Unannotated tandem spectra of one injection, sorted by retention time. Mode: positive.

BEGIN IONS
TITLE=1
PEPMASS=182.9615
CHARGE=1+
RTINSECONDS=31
84.960 12
90.948 37
96.972 12
97.969 40
101.009 24
112.967 36
113.964 999
119.019 26
119.030 11
123.044 30
124.024 43
128.019 16
131.974 111
136.996 23
140.962 11
141.958 188
142.035 143
142.046 50
151.039 15
159.969 66
160.045 26
169.050 13
END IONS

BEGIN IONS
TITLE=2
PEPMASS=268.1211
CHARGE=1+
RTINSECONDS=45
75.014 11
136.062 907
137.065 11
148.076 34
152.057 24
192.066 109
192.102 14
218.082 63
222.114 15
224.091 16
236.092 434
246.202 12
250.108 47
268.118 999
END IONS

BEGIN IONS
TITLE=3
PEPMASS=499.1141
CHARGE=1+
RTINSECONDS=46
127.024 101
143.002 100
143.019 130
155.019 219
167.019 105
172.976 109
173.030 86
185.029 168
190.986 168
199.009 98
208.997 141
217.019 658
227.039 90
245.050 999
248.992 84
257.051 117
301.039 123
305.070 89
319.052 92
337.062 87
346.991 195
365.002 163
END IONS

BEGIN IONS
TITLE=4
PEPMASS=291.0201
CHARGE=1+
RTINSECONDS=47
85.014 379
103.024 580
113.009 167
129.040 423
131.019 278
139.024 260
147.014 171
147.050 81
155.019 271
157.035 999
167.019 129
173.029 445
175.008 131
183.014 266
185.030 179
201.024 457
211.008 250
227.003 128
229.019 844
254.999 192
273.009 379
291.019 144
END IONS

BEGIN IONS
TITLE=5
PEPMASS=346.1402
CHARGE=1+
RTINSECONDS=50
86.097 12
95.061 754
116.071 36
128.071 10
152.057 41
158.061 22
171.150 26
184.059 17
190.086 44
199.145 15
208.097 643
214.083 25
227.104 17
302.150 999
END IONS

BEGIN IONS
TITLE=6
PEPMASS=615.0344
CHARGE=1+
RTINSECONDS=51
84.960 254
98.976 462
116.986 104
124.991 829
143.002 999
161.012 338
168.981 140
186.991 613
205.002 919
211.027 125
223.012 270
230.981 120
248.992 774
255.017 158
267.002 240
299.007 130
317.017 248
342.997 130
361.007 128
386.987 104
404.997 876
423.008 583
END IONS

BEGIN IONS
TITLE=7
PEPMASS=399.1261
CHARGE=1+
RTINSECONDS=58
120.012 178
130.050 51
208.096 120
278.102 79
381.116 79
399.126 999
END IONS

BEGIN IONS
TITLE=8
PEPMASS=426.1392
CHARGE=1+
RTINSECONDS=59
87.045 150
158.060 29
174.055 88
188.071 103
192.065 56
206.081 167
207.091 10
215.972 11
223.084 14
224.091 22
241.951 29
260.091 13
276.122 12
278.102 37
281.090 16
291.110 10
292.117 80
293.126 28
305.967 14
310.129 14
340.102 46
426.139 999
END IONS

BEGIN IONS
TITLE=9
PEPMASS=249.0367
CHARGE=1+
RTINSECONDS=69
84.960 91
86.005 44
88.998 52
95.013 49
115.013 70
121.010 49
143.008 93
160.982 91
166.942 72
168.987 61
184.952 64
184.990 65
186.998 271
217.048 67
225.915 116
245.009 51
249.037 999
END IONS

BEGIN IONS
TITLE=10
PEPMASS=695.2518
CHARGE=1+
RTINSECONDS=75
88.095 23
108.042 847
297.121 999
315.132 74
315.906 26
356.866 25
359.120 255
END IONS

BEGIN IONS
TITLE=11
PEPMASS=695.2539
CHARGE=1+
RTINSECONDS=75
108.042 739
297.121 999
315.132 59
359.121 235
END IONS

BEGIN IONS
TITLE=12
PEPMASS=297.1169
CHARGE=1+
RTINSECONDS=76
84.960 184
87.045 216
89.049 68
108.042 414
127.037 57
135.080 61
152.937 57
158.928 201
176.939 152
186.923 233
190.087 94
191.090 123
193.096 98
204.933 165
209.100 254
210.103 164
211.105 372
214.917 388
217.020 73
232.928 999
250.938 263
END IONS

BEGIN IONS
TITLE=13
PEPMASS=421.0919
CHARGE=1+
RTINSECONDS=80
124.007 29
140.002 48
142.018 24
158.013 26
186.007 114
203.998 26
204.018 43
208.097 28
234.113 73
257.060 52
272.023 35
275.070 33
299.070 136
301.083 27
313.049 33
313.086 525
317.080 48
331.096 999
349.107 178
354.110 24
359.093 22
421.094 47
END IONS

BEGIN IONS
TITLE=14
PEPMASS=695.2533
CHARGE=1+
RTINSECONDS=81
108.042 729
204.101 15
297.121 999
315.131 93
359.121 212
436.395 17
END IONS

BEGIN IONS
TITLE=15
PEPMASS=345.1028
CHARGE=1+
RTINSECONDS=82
94.027 999
156.139 45
250.826 50
268.082 55
269.067 90
283.105 362
293.681 46
298.773 40
END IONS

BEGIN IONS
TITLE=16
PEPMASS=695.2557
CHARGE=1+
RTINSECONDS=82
108.042 697
297.121 999
315.131 40
359.120 186
365.654 31
612.844 33
END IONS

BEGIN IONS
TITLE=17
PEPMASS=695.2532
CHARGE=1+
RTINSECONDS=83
86.973 43
108.042 480
174.138 47
297.121 999
315.133 57
359.122 184
415.748 57
END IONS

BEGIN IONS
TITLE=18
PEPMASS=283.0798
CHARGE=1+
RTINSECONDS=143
84.960 33
98.976 33
135.042 60
149.060 38
152.032 149
154.084 135
158.996 36
163.037 319
181.047 109
187.006 62
205.017 134
223.028 55
231.900 32
237.043 102
238.105 33
247.059 63
251.052 34
255.054 36
265.039 178
265.068 263
265.116 71
283.079 999
END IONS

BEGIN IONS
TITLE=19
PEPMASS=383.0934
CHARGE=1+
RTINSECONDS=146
113.048 18
185.042 185
205.239 16
221.041 152
383.092 999
END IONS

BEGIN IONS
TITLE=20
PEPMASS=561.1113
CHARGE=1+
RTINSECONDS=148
84.960 110
98.976 557
116.986 115
124.991 240
140.986 117
143.002 550
158.996 556
161.012 212
170.996 150
177.007 162
182.998 200
185.012 459
201.007 634
203.022 221
219.017 999
237.028 124
243.018 244
347.064 330
351.038 140
369.049 232
497.094 115
515.107 225
END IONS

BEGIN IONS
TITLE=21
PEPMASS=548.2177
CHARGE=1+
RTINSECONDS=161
85.029 47
86.006 56
97.029 31
122.053 21
132.011 232
173.095 29
201.127 298
214.099 45
219.137 176
229.123 61
230.128 36
231.136 47
231.747 26
243.083 44
245.141 38
265.219 24
332.135 27
350.142 999
383.779 27
453.682 32
512.195 78
END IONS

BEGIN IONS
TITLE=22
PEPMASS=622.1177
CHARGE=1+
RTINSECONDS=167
135.044 60
169.966 58
177.054 253
185.961 81
191.070 260
195.066 190
197.962 56
207.983 54
209.081 999
209.961 73
233.982 65
235.977 95
263.971 233
268.004 81
275.992 314
277.000 194
307.998 580
321.005 95
322.014 105
334.014 70
396.032 61
410.029 422
END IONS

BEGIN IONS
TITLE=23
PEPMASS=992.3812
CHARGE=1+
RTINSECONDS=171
121.065 10
135.044 10
149.060 64
159.044 12
177.054 202
191.070 148
195.065 115
209.081 999
227.091 20
END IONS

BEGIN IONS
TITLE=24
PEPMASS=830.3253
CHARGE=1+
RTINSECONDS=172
149.060 38
177.055 153
191.070 36
195.065 102
209.081 999
227.091 22
END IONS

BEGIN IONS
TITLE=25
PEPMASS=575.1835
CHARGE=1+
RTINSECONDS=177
85.029 62
172.050 59
173.058 143
205.047 45
217.047 866
251.090 78
259.058 121
289.068 97
299.092 44
345.095 62
361.090 775
365.120 59
413.141 999
413.194 59
END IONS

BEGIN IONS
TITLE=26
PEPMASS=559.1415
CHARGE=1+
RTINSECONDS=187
118.897 11
130.050 15
138.983 11
172.050 13
173.057 25
195.064 12
210.037 11
217.047 357
251.165 14
254.213 11
259.057 30
263.101 28
289.068 25
315.082 13
361.089 567
541.182 11
559.139 999
END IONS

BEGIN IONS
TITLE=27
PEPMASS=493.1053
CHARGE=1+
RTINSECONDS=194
133.065 24
165.054 19
177.055 21
179.071 52
193.024 97
195.065 156
208.060 19
211.035 11
225.050 999
237.014 42
243.060 55
247.058 17
269.039 273
END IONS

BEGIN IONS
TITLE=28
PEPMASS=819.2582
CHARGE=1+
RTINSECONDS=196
98.976 21
181.017 32
199.028 48
201.007 22
211.096 16
219.018 78
223.028 190
237.046 18
241.038 197
241.075 18
255.054 119
267.053 54
273.065 30
283.049 44
285.064 81
295.048 21
309.064 29
355.107 16
397.079 25
413.141 100
429.106 999
447.116 43
END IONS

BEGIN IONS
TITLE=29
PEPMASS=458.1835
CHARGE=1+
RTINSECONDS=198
81.070 38
123.117 36
147.044 47
165.055 14
175.039 118
193.050 88
199.036 35
200.040 27
202.086 19
207.065 117
208.096 28
231.063 85
232.066 83
233.104 16
234.112 235
236.091 286
249.078 63
250.078 15
250.107 70
251.115 466
252.123 999
458.181 180
END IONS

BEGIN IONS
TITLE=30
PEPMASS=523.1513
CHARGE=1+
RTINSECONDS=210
163.075 22
169.024 107
181.050 42
195.066 39
211.034 110
241.044 216
243.060 88
251.026 371
251.086 50
255.060 322
267.043 23
273.071 999
283.053 348
293.057 46
295.053 29
313.064 42
413.096 18
443.106 30
475.130 53
493.142 24
505.142 38
523.153 92
END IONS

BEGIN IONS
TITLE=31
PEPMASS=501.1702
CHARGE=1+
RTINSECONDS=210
169.023 47
195.065 12
197.055 11
211.034 63
241.044 115
243.060 38
255.060 155
273.071 999
463.152 11
END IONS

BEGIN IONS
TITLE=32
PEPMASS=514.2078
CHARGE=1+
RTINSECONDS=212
87.045 176
128.071 68
147.044 48
165.055 54
174.055 64
175.039 85
181.049 183
190.086 138
193.050 122
206.081 376
207.066 101
213.127 205
222.112 73
231.138 149
249.148 127
276.123 307
277.130 578
292.118 999
307.142 121
308.148 475
482.186 190
514.209 358
END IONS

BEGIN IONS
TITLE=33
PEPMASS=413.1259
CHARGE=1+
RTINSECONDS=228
159.044 443
161.023 570
173.023 296
175.039 418
189.055 818
191.034 356
191.070 999
192.042 340
193.049 481
203.070 402
205.049 819
206.057 233
207.065 488
223.060 952
247.076 234
275.070 419
303.064 553
321.075 241
331.059 317
335.090 375
363.086 669
381.098 372
END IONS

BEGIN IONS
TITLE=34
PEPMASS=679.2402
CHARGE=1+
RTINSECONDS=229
79.055 23
85.029 28
95.086 27
105.070 44
107.086 24
119.085 17
133.065 149
133.102 23
137.060 72
145.101 22
159.117 27
161.060 21
175.076 25
177.054 113
187.148 51
195.065 999
201.162 21
203.142 26
251.107 43
255.211 26
279.102 33
311.127 27
END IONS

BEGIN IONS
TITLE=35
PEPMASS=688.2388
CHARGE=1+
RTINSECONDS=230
87.044 61
91.953 12
147.044 19
158.060 47
175.039 53
188.070 46
189.078 14
190.086 217
193.049 53
207.065 76
260.092 12
274.107 183
275.115 153
276.123 999
277.130 45
422.160 16
438.191 35
482.182 39
514.670 13
670.448 14
END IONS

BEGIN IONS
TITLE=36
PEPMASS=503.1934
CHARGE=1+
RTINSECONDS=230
93.070 19
95.086 35
105.070 20
107.086 22
119.086 41
121.101 25
131.086 28
133.101 35
145.101 45
159.117 38
175.148 32
187.148 124
199.036 257
199.149 24
201.163 67
203.068 22
203.143 84
213.053 43
213.164 25
231.026 31
231.063 999
263.089 137
END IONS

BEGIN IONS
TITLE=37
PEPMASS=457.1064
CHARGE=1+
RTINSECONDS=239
163.037 18
175.038 25
177.053 31
191.032 18
193.049 23
198.028 16
199.036 78
203.068 19
205.048 42
207.025 15
207.064 26
219.026 707
222.049 23
223.058 140
229.047 21
231.063 235
233.042 655
250.045 185
251.052 999
261.072 20
381.129 17
457.107 450
END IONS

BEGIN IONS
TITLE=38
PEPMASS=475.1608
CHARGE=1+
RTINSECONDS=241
149.060 45
177.054 119
189.053 54
199.036 343
203.068 502
205.049 118
207.065 81
213.053 72
217.047 89
221.044 41
221.079 159
227.016 71
231.063 999
249.074 143
267.084 116
351.050 40
352.093 60
355.044 39
383.115 49
415.137 45
447.152 44
475.162 91
END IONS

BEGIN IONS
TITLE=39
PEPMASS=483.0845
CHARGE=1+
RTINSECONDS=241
85.029 53
147.044 154
148.048 67
175.039 312
176.042 233
193.049 314
194.052 260
207.065 999
208.068 906
209.045 215
210.047 147
217.159 55
229.047 67
235.133 308
247.020 52
285.073 114
310.108 61
338.103 75
342.074 45
451.103 66
465.114 52
483.082 829
END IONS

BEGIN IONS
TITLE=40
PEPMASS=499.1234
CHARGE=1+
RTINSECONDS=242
87.045 25
217.084 42
229.048 51
231.027 38
231.062 115
241.045 30
251.162 51
257.041 80
261.038 501
261.074 402
272.066 35
276.123 34
293.062 24
411.144 32
423.107 46
449.085 25
455.131 54
455.227 123
467.095 246
471.184 62
481.113 94
499.121 999
END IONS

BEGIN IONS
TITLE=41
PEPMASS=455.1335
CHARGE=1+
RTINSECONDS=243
197.021 164
198.029 294
199.037 207
201.053 61
202.061 125
207.139 76
219.063 46
229.047 462
230.055 153
231.062 210
247.059 83
248.066 52
282.052 57
345.073 44
373.067 149
377.099 148
405.095 493
409.126 327
419.111 83
423.107 182
437.120 401
455.133 999
END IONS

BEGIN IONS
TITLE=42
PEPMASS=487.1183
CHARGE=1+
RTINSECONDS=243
175.038 47
187.000 54
193.049 68
203.031 114
207.065 44
217.011 79
219.026 789
220.034 34
229.046 41
231.026 437
233.042 73
235.057 111
249.037 652
251.052 111
253.067 36
262.044 246
263.052 924
280.054 109
281.063 999
437.117 32
455.089 81
487.118 614
END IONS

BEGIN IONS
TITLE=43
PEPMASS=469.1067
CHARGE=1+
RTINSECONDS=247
119.086 55
175.040 82
193.050 96
197.021 88
199.038 114
207.066 97
213.016 55
229.046 448
231.063 170
233.043 53
245.042 195
263.053 89
349.105 87
373.069 109
375.085 76
393.093 248
405.097 121
419.071 270
425.121 312
437.075 163
451.099 999
469.109 965
END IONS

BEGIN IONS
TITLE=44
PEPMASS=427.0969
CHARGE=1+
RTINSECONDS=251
133.028 189
147.044 110
161.023 940
165.054 133
175.039 202
189.018 75
191.034 86
193.049 999
203.068 142
205.049 268
206.057 69
207.065 368
221.044 205
223.060 94
289.048 93
317.044 127
335.055 70
349.069 83
363.050 66
367.080 297
377.061 93
395.073 159
END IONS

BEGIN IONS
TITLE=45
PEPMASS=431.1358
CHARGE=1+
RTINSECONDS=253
147.044 290
175.039 559
191.070 198
193.049 626
207.065 999
223.059 156
247.075 202
249.091 152
265.087 248
275.070 406
277.085 279
293.080 348
303.065 385
305.081 175
321.076 591
331.061 220
335.091 280
349.070 217
363.086 337
381.096 220
399.105 204
431.131 199
END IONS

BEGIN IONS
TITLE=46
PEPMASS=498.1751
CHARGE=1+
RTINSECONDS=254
87.045 28
147.045 26
174.055 35
175.040 67
177.056 34
187.099 107
191.058 47
192.065 124
193.049 89
199.133 52
207.065 116
259.084 467
260.091 148
277.094 795
278.102 999
291.110 491
292.118 561
304.097 35
328.134 45
372.123 31
466.152 44
498.174 36
END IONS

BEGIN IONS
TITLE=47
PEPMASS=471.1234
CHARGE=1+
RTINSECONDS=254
159.045 30
177.055 34
191.070 46
199.036 206
205.048 34
207.065 46
213.052 53
223.095 32
224.092 41
231.063 390
233.042 155
245.023 41
247.058 38
263.052 999
265.068 96
410.380 27
411.107 135
421.082 34
439.099 204
440.245 32
453.105 116
471.126 878
END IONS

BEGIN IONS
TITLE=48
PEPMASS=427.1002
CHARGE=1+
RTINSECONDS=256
133.028 170
147.044 185
161.023 777
165.055 140
175.039 357
189.018 999
193.049 619
205.049 220
207.029 881
207.065 395
221.044 845
223.060 101
247.057 69
263.070 64
289.049 65
317.044 119
323.091 90
335.055 53
351.086 89
367.080 96
377.064 129
395.074 84
END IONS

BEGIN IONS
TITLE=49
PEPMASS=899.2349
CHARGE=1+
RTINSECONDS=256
156.938 36
196.069 38
198.028 36
199.036 31
224.037 29
229.047 208
231.063 47
281.836 36
405.094 119
409.127 124
435.104 92
437.120 265
455.131 232
467.094 999
585.549 44
617.265 35
END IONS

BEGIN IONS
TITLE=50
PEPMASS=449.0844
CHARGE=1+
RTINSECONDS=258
147.044 157
148.047 102
165.055 53
166.058 23
175.039 381
176.042 302
180.073 22
193.049 377
194.053 281
207.065 999
208.068 946
229.047 109
243.026 476
276.073 43
304.069 68
322.078 28
332.063 50
336.094 72
364.089 151
382.100 43
396.116 32
405.094 116
END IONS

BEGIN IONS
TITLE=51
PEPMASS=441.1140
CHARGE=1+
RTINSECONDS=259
135.081 75
147.044 295
165.055 100
175.039 587
179.070 164
193.050 485
203.034 410
203.067 227
207.065 671
217.047 178
219.063 80
233.045 82
235.059 999
236.065 76
261.074 584
349.071 89
377.063 136
391.081 77
397.125 89
409.087 126
423.107 94
441.114 515
END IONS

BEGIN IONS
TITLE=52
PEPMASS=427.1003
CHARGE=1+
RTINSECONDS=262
105.034 27
133.028 219
147.044 97
151.039 40
161.023 930
165.055 152
175.039 200
179.034 62
189.018 72
193.049 999
205.049 92
207.065 318
221.044 177
223.059 33
261.054 36
289.049 47
317.044 61
349.070 33
367.081 263
377.065 59
395.075 96
409.088 34
END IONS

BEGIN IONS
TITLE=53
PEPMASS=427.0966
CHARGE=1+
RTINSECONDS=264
133.028 147
147.044 75
161.023 790
161.059 121
165.054 69
175.039 151
189.018 999
193.049 429
205.049 83
207.029 992
207.064 201
221.044 944
221.080 68
263.069 63
289.049 61
317.044 94
323.091 123
345.039 56
351.085 86
367.080 100
377.064 157
395.074 84
END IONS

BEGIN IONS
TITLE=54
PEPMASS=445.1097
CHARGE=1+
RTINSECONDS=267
133.028 131
147.044 269
151.039 41
161.023 521
165.054 197
173.023 41
175.039 530
189.018 150
191.034 65
191.070 148
193.049 999
205.049 248
207.065 844
221.044 312
223.060 75
235.060 47
349.069 52
363.086 42
367.080 156
377.066 45
395.072 74
409.092 64
END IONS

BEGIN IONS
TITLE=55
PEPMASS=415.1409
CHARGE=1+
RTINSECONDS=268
91.055 27
119.085 34
131.049 48
147.044 139
149.060 33
159.044 352
165.054 35
175.039 291
177.055 72
189.054 185
190.062 72
191.070 999
193.049 251
207.065 464
249.091 34
277.085 59
305.080 73
333.075 43
337.106 35
365.102 153
397.128 170
415.137 52
END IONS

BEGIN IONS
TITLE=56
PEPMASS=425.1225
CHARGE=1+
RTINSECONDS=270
145.062 26
173.023 32
191.034 27
203.068 30
204.076 35
205.049 114
210.084 35
217.047 51
218.055 108
219.064 45
220.073 32
220.935 26
245.043 25
305.044 42
333.040 48
333.075 27
337.140 122
349.105 76
361.035 31
381.130 249
393.099 82
425.121 999
END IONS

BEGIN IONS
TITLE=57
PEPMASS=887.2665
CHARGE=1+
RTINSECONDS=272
184.883 53
199.036 277
213.052 54
229.047 118
231.027 134
231.062 723
249.073 343
285.780 53
337.380 57
391.114 54
437.121 67
451.429 58
453.056 88
453.115 999
454.119 108
455.124 97
457.145 179
595.411 68
657.901 66
711.255 58
732.458 59
747.981 54
END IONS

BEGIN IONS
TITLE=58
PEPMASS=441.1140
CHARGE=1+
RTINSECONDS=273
119.049 87
135.080 176
147.044 479
148.052 70
165.055 138
175.039 772
179.070 257
193.049 626
203.034 535
207.065 739
235.060 999
261.053 123
289.049 157
317.044 176
321.076 117
331.059 84
345.040 97
349.070 144
359.056 62
377.065 301
391.081 144
409.091 272
END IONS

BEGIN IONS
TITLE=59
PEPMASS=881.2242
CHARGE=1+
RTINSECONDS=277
175.040 21
177.056 20
188.044 41
193.050 38
202.060 305
203.068 36
207.065 85
208.069 38
215.032 73
229.047 25
245.042 29
246.050 83
286.082 31
333.111 25
365.135 45
377.099 170
407.110 98
409.126 599
419.072 38
421.088 114
451.099 264
453.115 999
END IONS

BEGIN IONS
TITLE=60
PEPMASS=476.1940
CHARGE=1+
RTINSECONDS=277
119.049 11
147.044 108
165.054 27
175.039 287
179.070 17
193.049 273
207.065 999
303.065 10
363.086 26
377.065 14
435.106 11
END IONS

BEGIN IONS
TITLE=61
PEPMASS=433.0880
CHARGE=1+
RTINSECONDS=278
147.044 141
161.024 66
175.039 91
189.055 69
191.070 181
193.050 153
194.052 69
207.065 225
227.031 304
228.039 999
229.047 799
235.076 107
249.091 78
263.072 98
283.096 61
291.065 79
295.095 79
310.115 81
319.062 84
323.091 130
351.086 185
433.087 90
END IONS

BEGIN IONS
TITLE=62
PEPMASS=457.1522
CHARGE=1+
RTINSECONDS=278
149.060 18
163.039 32
173.023 26
173.058 12
177.054 37
191.034 27
191.070 12
199.036 446
203.035 24
203.068 77
205.049 138
206.057 12
207.063 18
213.052 83
231.063 999
235.060 11
249.073 453
277.049 13
305.047 19
309.075 18
337.071 40
457.147 36
END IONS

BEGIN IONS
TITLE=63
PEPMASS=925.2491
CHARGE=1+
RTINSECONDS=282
229.047 334
231.026 18
231.062 24
243.027 12
244.034 27
257.042 42
261.073 96
272.066 20
275.052 203
391.115 74
393.131 13
419.110 10
425.156 10
433.090 10
437.120 15
451.136 15
469.148 14
481.109 50
495.127 63
513.137 999
END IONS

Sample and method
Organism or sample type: Stachytarpheta cayennensis
MS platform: Q Exactive
Run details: extract: methanol-water (4:1); method: C18 reverse phase, positive mode, Q Exactive; material: plant; latitude and longitude as deposited: 21.63 N, 158.04 W
Study: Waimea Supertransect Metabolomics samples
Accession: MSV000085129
